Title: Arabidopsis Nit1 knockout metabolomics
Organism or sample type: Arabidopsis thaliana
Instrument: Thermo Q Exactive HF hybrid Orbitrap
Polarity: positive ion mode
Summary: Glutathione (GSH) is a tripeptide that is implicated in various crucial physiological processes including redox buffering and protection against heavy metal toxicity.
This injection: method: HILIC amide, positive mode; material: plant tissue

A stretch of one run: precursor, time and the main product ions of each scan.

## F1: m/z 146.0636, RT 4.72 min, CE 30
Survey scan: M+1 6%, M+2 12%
(55.0546,26) (61.0109,28) (65.0058,7) (75.0265,5) (82.0652,18) (87.0265,18) (98.0601,18) (101.0421,24) (128.0501,4) (146.0609,100)

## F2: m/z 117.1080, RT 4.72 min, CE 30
(75.0634,14) (89.0903,100) (107.1009,6)

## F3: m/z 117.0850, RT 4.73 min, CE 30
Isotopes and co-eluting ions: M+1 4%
(75.0633,1) (89.0903,10) (117.0852,100)

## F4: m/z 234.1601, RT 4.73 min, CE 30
(117.0852,100) (118.0893,67)

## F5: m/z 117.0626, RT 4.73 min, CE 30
(75.0635,8) (89.0903,100) (107.1007,6)

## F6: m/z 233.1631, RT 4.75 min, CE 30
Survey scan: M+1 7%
(117.0852,100)

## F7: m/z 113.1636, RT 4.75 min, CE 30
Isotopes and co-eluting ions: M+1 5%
(103.0495,100)

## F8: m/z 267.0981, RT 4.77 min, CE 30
(150.0552,100) (267.0981,8)

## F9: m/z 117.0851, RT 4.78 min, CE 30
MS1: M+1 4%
(74.9885,1) (75.0632,1) (89.0902,10) (117.0852,100)

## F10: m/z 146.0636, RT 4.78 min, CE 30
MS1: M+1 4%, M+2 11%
(55.0546,13) (61.0110,13) (65.0058,5) (82.0652,12) (87.0266,10) (98.0601,7) (101.0421,9) (128.0497,6) (131.0594,5) (146.0606,100)

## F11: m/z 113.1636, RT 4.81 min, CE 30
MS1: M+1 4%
(66.1157,1) (69.1375,27) (113.1636,100)

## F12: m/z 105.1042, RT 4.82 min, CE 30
(58.0655,6) (59.0687,9) (60.0811,59) (61.0844,100)

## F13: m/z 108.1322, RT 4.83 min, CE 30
(58.0655,2) (59.0732,1) (60.0811,11) (61.0873,7) (108.1322,100)

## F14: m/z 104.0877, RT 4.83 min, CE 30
(58.0655,7) (60.0811,100)

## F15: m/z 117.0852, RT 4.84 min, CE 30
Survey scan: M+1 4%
(75.0634,1) (89.0903,10) (107.1004,1) (117.0852,100)

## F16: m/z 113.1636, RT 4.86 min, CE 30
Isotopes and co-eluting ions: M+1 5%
(66.1156,1) (69.1375,26) (113.1636,100)

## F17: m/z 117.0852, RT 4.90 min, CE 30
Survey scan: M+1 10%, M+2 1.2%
(75.0632,1) (76.0234,1) (89.0901,8) (107.1009,1) (117.0852,100)

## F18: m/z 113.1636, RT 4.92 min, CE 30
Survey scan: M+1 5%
(96.0444,100)

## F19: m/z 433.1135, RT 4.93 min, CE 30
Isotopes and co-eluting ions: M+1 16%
(287.0552,100)

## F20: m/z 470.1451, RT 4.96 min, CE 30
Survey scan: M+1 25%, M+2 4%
(130.0653,100)

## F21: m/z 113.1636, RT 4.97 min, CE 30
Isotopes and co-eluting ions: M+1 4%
(60.0122,100) (60.0926,100) (103.0124,88)

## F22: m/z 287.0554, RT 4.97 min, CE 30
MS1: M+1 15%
(124.0394,1) (125.0430,1) (153.0183,1) (287.0552,100)

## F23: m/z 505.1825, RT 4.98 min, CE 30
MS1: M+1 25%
(130.0652,100) (307.2636,4)

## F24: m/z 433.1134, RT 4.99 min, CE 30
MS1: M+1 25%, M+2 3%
(287.0552,100)

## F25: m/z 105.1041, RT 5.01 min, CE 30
(58.0656,5) (59.0688,9) (60.0811,68) (61.0844,100)

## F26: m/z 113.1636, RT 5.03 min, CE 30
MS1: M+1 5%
(66.1156,1) (69.1375,25) (113.1636,100)

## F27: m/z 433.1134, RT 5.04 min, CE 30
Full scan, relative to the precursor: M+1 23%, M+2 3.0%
(287.0551,100)

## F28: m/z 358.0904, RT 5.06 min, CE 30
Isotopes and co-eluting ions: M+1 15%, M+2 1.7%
(196.0373,100) (358.0901,84)

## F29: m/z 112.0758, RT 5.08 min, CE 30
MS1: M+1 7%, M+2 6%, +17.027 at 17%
(70.0653,100)

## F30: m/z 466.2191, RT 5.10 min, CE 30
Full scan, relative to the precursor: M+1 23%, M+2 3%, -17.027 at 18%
(130.0652,100) (158.0813,17)

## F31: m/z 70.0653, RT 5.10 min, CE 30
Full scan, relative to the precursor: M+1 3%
(68.0497,2) (70.0653,100)

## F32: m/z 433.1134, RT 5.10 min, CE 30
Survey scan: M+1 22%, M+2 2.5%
(287.0551,100)

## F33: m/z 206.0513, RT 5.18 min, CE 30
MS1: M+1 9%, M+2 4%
(130.0653,100) (155.0604,5) (156.0683,10) (162.0374,9) (189.0483,23) (206.0491,5)

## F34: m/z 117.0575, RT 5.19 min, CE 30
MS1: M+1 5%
(66.0467,2) (89.0904,1) (90.0465,7) (117.0575,100)

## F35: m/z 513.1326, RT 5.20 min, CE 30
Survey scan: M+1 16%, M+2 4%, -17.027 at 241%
(71.0542,19) (95.0746,17) (130.0651,79) (149.0718,19) (160.0762,19) (186.0776,18) (237.0687,100) (289.7411,16) (341.3037,19)

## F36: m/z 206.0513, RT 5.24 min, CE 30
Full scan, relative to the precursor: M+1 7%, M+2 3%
(130.0652,100) (155.0604,5) (156.0683,11) (162.0374,9) (189.0482,27) (206.0493,6)

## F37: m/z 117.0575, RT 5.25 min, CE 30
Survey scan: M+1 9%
(66.0466,2) (89.0388,2) (90.0465,7) (117.0575,100)

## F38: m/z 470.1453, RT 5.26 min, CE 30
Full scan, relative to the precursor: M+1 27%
(130.0653,100)

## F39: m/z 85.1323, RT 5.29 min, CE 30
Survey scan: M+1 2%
(57.0339,100)

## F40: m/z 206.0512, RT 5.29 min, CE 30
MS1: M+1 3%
(130.0653,100) (155.0606,5) (156.0684,10) (162.0374,10) (189.0484,26) (206.0492,6)

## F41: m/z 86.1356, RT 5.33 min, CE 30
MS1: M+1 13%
(58.0655,100) (69.0337,57)

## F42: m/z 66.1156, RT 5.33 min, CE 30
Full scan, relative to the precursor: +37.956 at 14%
(62.0874,2) (66.1156,100)

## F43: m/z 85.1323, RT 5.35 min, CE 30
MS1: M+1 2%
(66.1156,52) (68.1296,100) (85.1323,45)

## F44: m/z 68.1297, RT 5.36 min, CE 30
(66.1156,100)

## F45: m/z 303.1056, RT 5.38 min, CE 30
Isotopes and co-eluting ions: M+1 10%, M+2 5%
(303.0245,1) (303.1055,100) (303.1877,1)

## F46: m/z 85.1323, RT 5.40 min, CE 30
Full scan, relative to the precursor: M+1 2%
(66.1156,52) (68.1297,100) (85.1323,44)

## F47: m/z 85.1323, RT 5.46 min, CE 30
(57.0338,100) (57.0534,17) (64.9051,16) (68.0496,39)

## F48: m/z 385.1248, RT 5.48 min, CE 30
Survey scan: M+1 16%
(97.1011,9) (161.0990,10) (179.1102,100) (212.8197,8) (213.8326,73) (269.0402,17)

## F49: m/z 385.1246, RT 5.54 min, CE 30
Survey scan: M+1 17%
(74.2506,86) (76.1675,98) (83.0696,100) (99.5809,79) (113.3842,86) (128.2929,83)

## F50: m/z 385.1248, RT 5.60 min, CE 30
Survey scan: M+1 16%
(62.3559,18) (64.7794,17) (79.1797,15) (160.9838,22) (253.3897,16) (269.0399,100) (273.5294,16) (335.4735,17)

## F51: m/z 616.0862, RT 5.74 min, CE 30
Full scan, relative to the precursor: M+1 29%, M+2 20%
(82.0653,5) (85.0285,8) (87.0265,6) (128.0530,12) (130.0687,17) (132.0479,100) (145.0497,4) (374.0763,7)

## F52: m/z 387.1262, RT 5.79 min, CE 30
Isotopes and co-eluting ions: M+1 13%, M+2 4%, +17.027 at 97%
(119.0531,10) (147.0475,100) (181.0356,14) (207.0655,11) (343.0894,12)

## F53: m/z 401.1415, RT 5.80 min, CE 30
(59.0607,100)

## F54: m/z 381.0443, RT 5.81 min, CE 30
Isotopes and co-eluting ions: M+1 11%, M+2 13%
(176.0695,2) (177.0738,4) (218.9914,2) (219.1020,1) (219.1223,1) (278.8691,1) (314.8831,1) (317.0462,2) (329.8165,1) (381.0441,100)

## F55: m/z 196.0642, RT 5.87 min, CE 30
(81.0701,13) (84.0445,19) (95.0857,17) (196.0645,100)

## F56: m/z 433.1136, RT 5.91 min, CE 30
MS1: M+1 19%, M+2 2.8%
(287.0553,100)

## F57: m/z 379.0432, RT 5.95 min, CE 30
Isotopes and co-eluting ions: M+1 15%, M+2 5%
(54.9423,58) (99.0591,61) (99.9727,63) (208.1287,56) (220.2237,100) (379.0389,66)

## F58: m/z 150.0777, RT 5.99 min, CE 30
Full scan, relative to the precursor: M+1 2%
(150.0484,1) (150.0775,100) (150.0997,1) (150.1057,1)

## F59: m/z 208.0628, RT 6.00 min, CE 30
(92.0577,8) (119.0493,13) (120.0527,33) (130.0653,10) (131.0687,44) (147.0442,10) (148.0475,43) (174.0331,6) (175.0401,29) (176.0426,100)

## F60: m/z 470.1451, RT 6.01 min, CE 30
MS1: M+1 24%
(130.0652,100)

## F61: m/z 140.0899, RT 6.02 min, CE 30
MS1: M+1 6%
(97.0841,7) (113.0790,2) (140.0898,100)

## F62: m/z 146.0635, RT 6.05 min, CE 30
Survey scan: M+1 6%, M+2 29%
(55.0546,44) (61.0110,30) (65.0057,11) (82.0653,25) (87.0262,23) (98.0601,23) (101.0422,25) (129.0562,12) (131.0589,11) (146.0620,100)

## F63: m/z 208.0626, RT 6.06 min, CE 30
(91.0544,6) (92.0577,9) (119.0494,14) (120.0527,34) (131.0688,11) (147.0443,10) (148.0476,45) (158.0433,5) (175.0397,14) (176.0426,100)

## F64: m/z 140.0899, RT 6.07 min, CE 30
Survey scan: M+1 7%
(97.0842,6) (113.0790,2) (140.0900,100)

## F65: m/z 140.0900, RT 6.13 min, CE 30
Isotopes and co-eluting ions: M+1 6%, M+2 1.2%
(97.0842,7) (113.0792,2) (140.0900,100)

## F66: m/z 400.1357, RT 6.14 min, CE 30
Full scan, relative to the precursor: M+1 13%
(60.0560,100)

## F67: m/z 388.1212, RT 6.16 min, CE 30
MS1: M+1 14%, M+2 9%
(60.0559,100)

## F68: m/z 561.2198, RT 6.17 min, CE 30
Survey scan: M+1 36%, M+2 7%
(60.0559,100)

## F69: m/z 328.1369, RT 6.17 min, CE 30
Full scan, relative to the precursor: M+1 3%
(60.0559,100)

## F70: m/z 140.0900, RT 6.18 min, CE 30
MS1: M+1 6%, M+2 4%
(97.0842,7) (113.0791,2) (140.0900,100)

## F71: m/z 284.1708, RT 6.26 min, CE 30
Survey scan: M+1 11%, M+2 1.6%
(70.0653,52) (89.0596,48) (89.1076,74) (103.0392,62) (136.0621,100) (168.9840,48) (253.1272,60) (281.1463,46)

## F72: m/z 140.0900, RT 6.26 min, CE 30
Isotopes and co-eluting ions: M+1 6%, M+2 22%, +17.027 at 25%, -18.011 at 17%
(97.0842,6) (113.0788,1) (134.9527,1) (140.0900,100)

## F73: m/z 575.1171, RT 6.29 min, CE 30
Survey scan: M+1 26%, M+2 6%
(120.9681,12) (154.0053,15) (215.0403,72) (244.1685,14) (315.1339,62) (435.8338,14) (575.1194,100)

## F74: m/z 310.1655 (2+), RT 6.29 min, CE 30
(251.0916,100) (252.0947,7) (310.1651,72) (332.1263,11)

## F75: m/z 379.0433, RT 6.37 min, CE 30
(217.1049,100) (379.0432,21)

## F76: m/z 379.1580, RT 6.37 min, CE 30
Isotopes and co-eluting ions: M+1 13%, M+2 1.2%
(217.1049,5) (379.1578,100)

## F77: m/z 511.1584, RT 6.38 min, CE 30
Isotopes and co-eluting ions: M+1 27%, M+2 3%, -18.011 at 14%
(184.0738,2) (214.7894,3) (214.8128,3) (258.2896,1) (335.2870,1) (357.7272,1) (467.1750,6) (472.5039,1) (511.1595,100)

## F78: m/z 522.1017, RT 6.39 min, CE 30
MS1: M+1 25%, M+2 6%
(62.0399,3) (178.9395,3) (214.0803,24) (337.8343,3) (346.3157,4) (522.0996,100)

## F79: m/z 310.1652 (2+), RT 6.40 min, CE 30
(58.0654,5) (59.0733,12) (114.5653,12) (126.0677,13) (144.1020,7) (229.1307,5) (251.0915,100) (252.0947,8) (310.1649,91) (332.1255,41)

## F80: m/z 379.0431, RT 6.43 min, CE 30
(84.0808,31) (85.0843,6) (132.0846,100) (133.0879,51) (217.1049,49) (246.1725,6) (253.1056,6) (270.8580,7)

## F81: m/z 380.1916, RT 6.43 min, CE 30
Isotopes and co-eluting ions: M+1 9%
(75.8726,13) (84.0811,13) (107.0875,14) (132.0845,16) (134.0802,27) (146.0636,100) (216.8362,15) (290.9171,16) (344.6572,16)

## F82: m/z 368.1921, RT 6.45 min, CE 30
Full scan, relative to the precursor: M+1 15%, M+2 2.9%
(100.9872,10) (115.8958,11) (190.1595,21) (206.0810,22) (213.8496,100) (304.2005,12)

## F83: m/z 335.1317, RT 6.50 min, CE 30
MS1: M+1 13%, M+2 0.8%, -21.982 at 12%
(173.0787,3) (335.1315,100)

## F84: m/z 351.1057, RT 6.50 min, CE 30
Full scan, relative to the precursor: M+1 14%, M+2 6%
(87.7724,1) (351.1055,100)

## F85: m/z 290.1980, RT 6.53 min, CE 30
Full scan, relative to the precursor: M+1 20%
(145.0525,6) (160.0759,100)

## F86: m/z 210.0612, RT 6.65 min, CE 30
(88.0758,97) (123.0112,100)

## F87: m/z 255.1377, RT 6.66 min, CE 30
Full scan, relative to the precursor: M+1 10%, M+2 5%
(210.0797,100)

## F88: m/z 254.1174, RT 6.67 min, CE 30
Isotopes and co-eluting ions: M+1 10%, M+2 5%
(210.0797,100) (254.1172,6)

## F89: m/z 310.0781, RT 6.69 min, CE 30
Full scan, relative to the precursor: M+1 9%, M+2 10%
(132.0479,100) (310.0781,52)

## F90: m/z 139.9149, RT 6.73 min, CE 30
(56.9619,100) (81.6008,90) (114.2448,83) (126.8051,79)

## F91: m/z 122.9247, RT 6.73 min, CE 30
(60.9075,54) (80.0496,100)

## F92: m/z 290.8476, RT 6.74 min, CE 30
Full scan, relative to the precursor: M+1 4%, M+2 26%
(60.0560,4) (72.0808,4) (122.9246,100) (131.1293,22) (132.1336,9) (160.0758,5) (161.0792,8) (206.8860,7)

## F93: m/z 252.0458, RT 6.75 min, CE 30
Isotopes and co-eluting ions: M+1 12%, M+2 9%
(50.8283,39) (52.7327,44) (79.8544,46) (91.2413,55) (118.8420,52) (159.4954,43) (183.3932,52) (218.4845,63) (218.5065,100)

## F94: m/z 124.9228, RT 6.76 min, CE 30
(53.0077,7) (81.0448,100) (82.0653,47) (110.0852,8)

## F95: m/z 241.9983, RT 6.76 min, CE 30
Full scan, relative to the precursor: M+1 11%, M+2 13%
(215.3494,3) (241.9982,100)

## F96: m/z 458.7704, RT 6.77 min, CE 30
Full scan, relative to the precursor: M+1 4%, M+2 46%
(122.9246,100) (206.8860,47) (290.8469,5)

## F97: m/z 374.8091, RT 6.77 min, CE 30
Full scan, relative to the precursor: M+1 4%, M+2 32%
(122.9246,100) (206.8861,48)

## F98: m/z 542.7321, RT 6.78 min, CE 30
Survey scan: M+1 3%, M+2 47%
(122.9247,100) (206.8862,87) (290.8475,33)

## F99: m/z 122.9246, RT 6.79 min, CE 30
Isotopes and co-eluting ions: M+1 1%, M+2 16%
(60.5569,90) (73.5032,86) (83.8809,95) (85.7394,88) (96.4510,94) (100.2987,94) (100.8839,86) (111.4257,100)

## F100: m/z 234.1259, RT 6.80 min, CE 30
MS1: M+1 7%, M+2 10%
(69.0701,33) (118.1524,29) (170.1006,34) (217.7548,83) (234.1262,100)

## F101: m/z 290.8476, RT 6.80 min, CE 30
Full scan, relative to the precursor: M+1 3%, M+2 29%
(122.9247,100) (206.8861,8)

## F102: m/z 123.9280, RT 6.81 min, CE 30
(80.0493,91) (83.0601,100)

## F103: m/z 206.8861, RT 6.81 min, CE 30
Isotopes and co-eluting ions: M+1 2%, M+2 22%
(122.9247,100)

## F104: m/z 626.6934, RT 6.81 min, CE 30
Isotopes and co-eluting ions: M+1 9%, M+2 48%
(122.9247,91) (206.8862,100) (290.8475,75)

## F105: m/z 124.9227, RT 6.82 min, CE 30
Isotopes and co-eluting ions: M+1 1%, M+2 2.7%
(111.3366,100)

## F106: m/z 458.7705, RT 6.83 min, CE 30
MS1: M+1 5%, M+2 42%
(122.9247,100) (206.8862,47) (290.8476,5)

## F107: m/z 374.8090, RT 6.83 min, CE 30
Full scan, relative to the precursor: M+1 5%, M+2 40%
(122.9246,100) (206.8862,38)

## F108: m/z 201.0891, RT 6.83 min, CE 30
(54.5940,82) (63.6845,79) (69.2228,90) (74.3464,97) (96.2534,95) (129.6305,100) (153.7583,93) (163.7196,85)

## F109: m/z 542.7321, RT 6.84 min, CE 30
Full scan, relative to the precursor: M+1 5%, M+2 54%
(122.9246,100) (206.8861,89) (290.8475,32)

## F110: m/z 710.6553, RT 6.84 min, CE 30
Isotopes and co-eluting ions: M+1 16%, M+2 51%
(122.9247,92) (206.8862,100) (290.8476,82) (374.8082,5)

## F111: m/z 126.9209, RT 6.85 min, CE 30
(50.4630,94) (66.4132,99) (112.5935,100)

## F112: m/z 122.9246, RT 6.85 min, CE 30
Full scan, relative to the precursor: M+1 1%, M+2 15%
(50.5874,78) (52.4710,83) (53.4570,86) (61.8348,82) (71.2029,100) (71.5826,87) (90.8689,96) (108.1519,87) (111.6548,85)

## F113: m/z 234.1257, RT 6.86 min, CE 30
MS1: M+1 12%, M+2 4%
(69.0700,15) (195.8180,13) (234.1237,100)

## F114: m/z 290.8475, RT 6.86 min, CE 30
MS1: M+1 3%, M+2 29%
(122.9247,100) (206.8861,9)

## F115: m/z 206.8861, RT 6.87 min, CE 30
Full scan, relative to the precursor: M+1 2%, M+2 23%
(122.9246,100)

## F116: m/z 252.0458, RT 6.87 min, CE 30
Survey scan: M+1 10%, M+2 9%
(65.0377,68) (106.1425,63) (208.1965,72) (218.8064,77) (218.8273,100)

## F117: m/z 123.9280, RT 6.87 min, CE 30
(63.4180,82) (111.9078,100) (112.7537,81) (117.2326,79)

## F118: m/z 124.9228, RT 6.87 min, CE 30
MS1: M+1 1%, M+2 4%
(52.0630,85) (54.9909,81) (80.0791,84) (83.0665,100) (83.8975,77) (83.9028,85) (89.8954,83) (89.9098,78) (90.0101,82) (108.0819,79)
